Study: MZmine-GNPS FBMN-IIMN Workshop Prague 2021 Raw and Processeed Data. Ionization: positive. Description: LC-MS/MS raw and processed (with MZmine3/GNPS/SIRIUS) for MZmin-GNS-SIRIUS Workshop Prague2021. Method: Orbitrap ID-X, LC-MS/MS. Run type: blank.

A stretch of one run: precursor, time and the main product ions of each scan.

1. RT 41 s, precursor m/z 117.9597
- 56.965	8
- 57.935	12
- 58.065	72
- 58.932	16
- 58.942	5
- 58.998	19
- 59.073	51
- 59.930	42
- 75.945	6
- 76.933	100
- 77.008	11
- 82.014	14
- 94.943	48
- 100.024	21

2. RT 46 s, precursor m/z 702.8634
- 90.977	54
- 158.964	53
- 226.952	100

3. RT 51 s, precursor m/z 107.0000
- 56.965	40
- 57.935	4
- 62.990	11
- 63.998	25
- 67.993	12
- 76.998	52
- 79.021	16
- 79.054	4
- 86.003	100
- 91.054	4
- 95.009	27

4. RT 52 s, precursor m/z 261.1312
- 61.011	29
- 79.021	34
- 106.926	12
- 124.936	28
- 134.956	15
- 150.951	21
- 152.951	12
- 154.947	100
- 158.060	13
- 168.962	8
- 172.958	16
- 174.952	8
- 192.962	28
- 261.130	95

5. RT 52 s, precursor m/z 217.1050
- 61.010	100
- 78.997	12
- 97.007	10
- 128.986	5
- 139.000	37
- 157.011	54
- 217.105	5

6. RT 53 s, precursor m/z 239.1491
- 61.010	100
- 89.059	22
- 136.920	13
- 151.943	5
- 178.965	16

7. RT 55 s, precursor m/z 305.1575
- 61.010	28
- 134.979	6
- 150.951	35
- 152.989	7
- 185.049	17
- 227.060	11
- 305.157	100

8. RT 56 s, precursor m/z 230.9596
- 61.010	60
- 62.018	5
- 63.006	6
- 74.931	100
- 116.070	9
- 122.940	4
- 128.986	8
- 139.000	26
- 143.002	9
- 152.946	14
- 157.011	32
- 170.955	16
- 171.027	15

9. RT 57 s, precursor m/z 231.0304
- 61.010	59
- 63.006	5
- 74.931	100
- 104.930	6
- 116.070	8
- 122.940	8
- 128.986	8
- 139.000	27
- 143.002	10
- 152.945	14
- 157.011	32
- 170.955	18
- 171.026	13

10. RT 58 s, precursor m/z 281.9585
- 61.010	100
- 84.959	34
- 102.970	8
- 116.966	6
- 134.096	17
- 162.973	36
- 180.984	10
- 191.956	6
- 221.955	11

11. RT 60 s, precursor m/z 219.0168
- 61.010	83
- 63.006	5
- 80.945	6
- 98.955	10
- 112.971	4
- 116.966	58
- 130.982	100
- 142.982	5
- 143.983	5
- 144.997	75
- 156.997	14
- 157.011	5
- 159.009	81
- 172.974	6

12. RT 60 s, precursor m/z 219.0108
- 61.010	100
- 63.006	6
- 80.945	8
- 98.955	28
- 112.971	33
- 116.966	56
- 126.987	20
- 130.982	100
- 140.996	18
- 141.004	6
- 144.998	75
- 156.998	20
- 159.011	80
- 172.975	8

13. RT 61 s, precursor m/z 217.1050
- 61.010	100
- 78.996	12
- 97.007	10
- 114.970	5
- 128.986	9
- 139.000	38
- 143.001	7
- 157.010	54

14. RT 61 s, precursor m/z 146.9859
- 57.935	21
- 59.930	43
- 61.010	29
- 62.018	41
- 62.990	100
- 63.997	5
- 64.014	7
- 64.985	9
- 68.952	8
- 77.940	6
- 78.013	41
- 79.021	15
- 137.011	7
- 140.931	6

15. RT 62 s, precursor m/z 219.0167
- 61.010	40
- 80.945	6
- 98.955	9
- 116.966	55
- 130.981	100
- 142.982	5
- 144.997	74
- 154.981	4
- 156.997	15
- 159.012	82
- 172.974	6

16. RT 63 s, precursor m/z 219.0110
- 61.010	44
- 80.945	6
- 98.955	10
- 116.966	57
- 130.981	100
- 131.953	4
- 142.981	4
- 144.997	74
- 154.981	4
- 156.997	15
- 159.012	78
- 172.974	6

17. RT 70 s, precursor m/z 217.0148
- 61.010	100
- 78.997	13
- 79.021	5
- 97.007	10
- 139.000	36
- 157.011	57

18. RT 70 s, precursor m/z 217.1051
- 61.011	100
- 78.997	12
- 97.007	10
- 139.000	36
- 157.011	53

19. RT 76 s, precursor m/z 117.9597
- 58.065	100
- 59.073	64
- 59.930	11
- 76.933	24
- 86.003	4
- 94.943	12

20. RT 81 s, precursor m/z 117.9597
- 58.065	100
- 59.073	69
- 59.930	12
- 76.933	26
- 94.943	13

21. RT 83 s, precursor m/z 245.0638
- 56.965	8
- 57.058	5
- 61.010	10
- 84.959	100
- 88.952	25
- 102.970	19
- 139.000	6
- 158.984	6
- 162.974	31
- 164.835	6
- 175.867	6
- 180.985	13
- 234.905	7

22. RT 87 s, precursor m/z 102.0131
- 56.965	100
- 60.957	12
- 78.997	9
- 97.007	6

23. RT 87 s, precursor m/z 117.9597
- 58.065	100
- 59.073	70
- 59.930	11
- 76.933	28
- 94.943	14

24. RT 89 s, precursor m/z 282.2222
- 57.070	4
- 134.097	100
- 210.130	6
- 211.137	13
- 282.224	67

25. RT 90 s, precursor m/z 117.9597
- 58.065	100
- 59.073	67
- 59.930	12
- 76.933	28
- 94.944	15

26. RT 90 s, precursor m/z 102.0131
- 56.965	100
- 60.957	9
- 78.997	10
- 97.007	8

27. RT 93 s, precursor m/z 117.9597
- 58.065	100
- 59.073	67
- 59.930	12
- 76.933	28
- 94.944	13

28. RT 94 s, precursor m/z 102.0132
- 56.049	4
- 56.965	100
- 60.957	11
- 78.997	11
- 97.007	7

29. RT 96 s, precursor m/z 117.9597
- 58.065	100
- 59.073	68
- 59.930	11
- 76.933	29
- 94.943	14

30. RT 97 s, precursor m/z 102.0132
- 56.965	100
- 60.957	11
- 78.997	10
- 97.007	8

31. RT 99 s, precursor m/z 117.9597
- 58.065	100
- 59.073	68
- 59.930	12
- 76.933	29
- 94.943	15

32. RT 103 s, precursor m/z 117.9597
- 58.065	100
- 59.073	70
- 59.930	13
- 76.933	28
- 94.943	14

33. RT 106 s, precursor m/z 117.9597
- 58.065	100
- 59.073	66
- 59.930	13
- 76.933	26
- 94.943	14

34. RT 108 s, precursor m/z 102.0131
- 56.965	100
- 60.957	8
- 78.997	9
- 79.017	4
- 97.007	6

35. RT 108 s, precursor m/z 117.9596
- 58.065	100
- 59.073	69
- 59.930	11
- 76.933	28
- 94.943	14

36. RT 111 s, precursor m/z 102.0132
- 56.965	100
- 60.957	9
- 78.997	7
- 97.007	6

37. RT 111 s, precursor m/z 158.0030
- 57.070	6
- 60.986	10
- 70.942	4
- 74.937	8
- 75.935	13
- 78.997	100
- 93.946	8
- 97.007	69
- 106.992	25
- 125.002	8

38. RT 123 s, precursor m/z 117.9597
- 58.065	100
- 59.073	71
- 59.930	10
- 76.933	26
- 94.943	12

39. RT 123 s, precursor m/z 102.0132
- 56.965	100
- 60.957	6
- 78.997	6
- 97.007	5

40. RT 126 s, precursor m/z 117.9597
- 58.065	100
- 59.073	69
- 59.930	10
- 76.933	24
- 94.943	12

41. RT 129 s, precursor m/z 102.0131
- 56.965	100
- 60.957	5
- 78.997	5

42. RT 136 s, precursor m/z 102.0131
- 56.965	100

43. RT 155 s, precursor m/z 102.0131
- 56.965	100
- 88.023	5

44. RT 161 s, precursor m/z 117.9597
- 58.065	100
- 59.073	69
- 59.930	8
- 76.933	16
- 94.943	9

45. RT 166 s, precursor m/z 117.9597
- 58.065	100
- 59.073	69
- 59.930	8
- 76.933	15
- 94.943	8

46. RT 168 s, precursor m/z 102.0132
- 56.965	100

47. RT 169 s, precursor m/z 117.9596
- 58.065	100
- 59.073	68
- 59.930	7
- 76.933	16
- 94.943	8

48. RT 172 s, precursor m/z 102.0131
- 56.965	100

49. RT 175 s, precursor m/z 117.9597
- 58.065	100
- 59.073	73
- 59.930	7
- 76.933	15
- 94.943	7

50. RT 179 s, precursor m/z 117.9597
- 58.065	100
- 59.073	67
- 59.930	6
- 76.933	15
- 94.943	7

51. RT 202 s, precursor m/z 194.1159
- 58.065	33
- 82.934	14
- 107.050	30
- 118.955	16
- 128.987	5
- 135.045	100
- 141.971	4
- 142.978	5

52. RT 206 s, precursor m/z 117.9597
- 58.065	100
- 59.073	69
- 59.930	5
- 76.933	11
- 94.943	6

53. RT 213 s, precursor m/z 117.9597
- 58.065	100
- 59.073	67
- 59.930	5
- 76.933	10
- 94.943	6

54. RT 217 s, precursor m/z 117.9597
- 58.065	100
- 59.073	68
- 59.930	5
- 76.933	11
- 94.944	5

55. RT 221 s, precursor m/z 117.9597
- 58.065	100
- 59.073	68
- 59.930	4
- 76.933	10
- 94.943	5

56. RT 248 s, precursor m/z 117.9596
- 58.065	100
- 59.073	69
- 59.930	5
- 76.933	10
- 94.943	5

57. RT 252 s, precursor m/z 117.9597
- 58.065	100
- 59.073	69
- 76.933	10
- 94.943	4

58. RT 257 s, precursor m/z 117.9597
- 58.065	100
- 59.073	68
- 76.933	8

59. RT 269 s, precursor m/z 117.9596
- 58.065	100
- 59.073	71
- 76.933	7

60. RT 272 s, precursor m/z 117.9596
- 58.065	100
- 59.073	67
- 76.933	9

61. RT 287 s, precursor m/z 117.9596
- 58.065	100
- 59.073	66
- 76.933	7

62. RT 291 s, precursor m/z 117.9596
- 58.065	100
- 59.073	67
- 76.933	7
- 94.943	4

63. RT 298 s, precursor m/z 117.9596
- 58.065	100
- 59.073	67
- 76.933	7

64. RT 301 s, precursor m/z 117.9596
- 58.065	100
- 59.073	69
- 76.933	8

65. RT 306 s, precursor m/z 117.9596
- 58.065	100
- 59.073	70
- 76.933	8
- 94.943	4

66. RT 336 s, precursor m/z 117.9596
- 58.065	100
- 59.073	66
- 76.933	7

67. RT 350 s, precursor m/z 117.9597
- 58.065	100
- 59.073	70
- 76.933	7

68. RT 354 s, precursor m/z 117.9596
- 58.065	100
- 59.073	69
- 76.933	6

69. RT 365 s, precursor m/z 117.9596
- 58.065	100
- 59.073	70
- 76.933	6

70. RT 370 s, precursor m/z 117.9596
- 58.065	100
- 59.073	69
- 76.933	7

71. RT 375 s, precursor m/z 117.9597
- 58.065	100
- 59.073	71
- 76.933	6

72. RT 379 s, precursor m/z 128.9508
- 55.054	15
- 69.044	100
- 69.934	11
- 114.414	5

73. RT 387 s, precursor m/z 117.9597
- 58.065	100
- 59.073	67
- 76.933	6

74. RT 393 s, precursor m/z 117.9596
- 58.065	100
- 59.073	71
- 76.933	6

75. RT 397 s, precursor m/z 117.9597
- 58.065	100
- 59.073	67
- 76.933	6

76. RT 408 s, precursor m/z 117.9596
- 58.065	100
- 59.073	71
- 76.933	6

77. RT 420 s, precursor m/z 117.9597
- 58.065	100
- 59.073	69
- 76.933	6

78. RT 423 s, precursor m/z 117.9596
- 58.065	100
- 59.073	71
- 76.933	7

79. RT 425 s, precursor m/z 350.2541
- 77.041	5
- 87.062	24
- 91.021	11
- 105.073	55
- 107.052	11
- 109.031	14
- 115.093	81
- 117.072	5
- 133.104	100
- 135.083	22
- 143.088	36
- 156.120	4
- 171.120	33

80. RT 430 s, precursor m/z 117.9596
- 58.065	100
- 59.073	69
- 76.933	6

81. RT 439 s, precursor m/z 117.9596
- 58.065	100
- 59.073	69
- 76.933	5

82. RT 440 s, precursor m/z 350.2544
- 75.026	6
- 87.062	23
- 91.021	10
- 105.073	54
- 107.052	11
- 109.031	15
- 115.093	80
- 117.072	7
- 133.104	100
- 135.083	21
- 143.088	39
- 156.120	4
- 171.120	33

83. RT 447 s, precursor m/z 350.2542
- 87.062	22
- 91.021	9
- 105.073	51
- 107.052	8
- 109.031	18
- 115.093	75
- 133.104	100
- 135.083	19
- 143.088	38
- 156.119	4
- 171.120	33

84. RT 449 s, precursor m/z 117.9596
- 58.065	100
- 59.073	72
- 76.933	6

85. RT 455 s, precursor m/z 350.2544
- 87.062	21
- 91.021	8
- 105.073	51
- 107.052	8
- 109.031	16
- 115.093	81
- 117.073	7
- 133.104	100
- 135.083	19
- 143.088	39
- 156.120	6
- 171.120	34

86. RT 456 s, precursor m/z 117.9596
- 58.065	100
- 59.073	71
- 76.933	6

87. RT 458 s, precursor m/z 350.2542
- 77.042	4
- 87.062	20
- 91.021	11
- 105.073	53
- 107.052	9
- 109.031	21
- 115.093	84
- 117.073	5
- 133.104	100
- 135.083	19
- 143.088	40
- 156.120	8
- 171.120	44

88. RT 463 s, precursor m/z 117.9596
- 58.065	100
- 59.073	72
- 76.933	6

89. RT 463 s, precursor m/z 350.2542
- 75.026	4
- 87.063	22
- 91.021	10
- 103.058	4
- 105.073	49
- 107.053	10
- 109.032	20
- 115.094	84
- 117.074	6
- 133.105	100
- 135.084	18
- 143.089	42
- 156.121	6
- 171.121	39

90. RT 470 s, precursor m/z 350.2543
- 77.041	4
- 87.062	20
- 91.021	11
- 105.073	51
- 107.052	11
- 109.031	16
- 115.093	73
- 117.073	5
- 133.104	100
- 135.083	23
- 143.088	40
- 156.120	5
- 171.120	36

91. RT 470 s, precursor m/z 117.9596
- 58.065	100
- 59.073	70
- 76.933	6
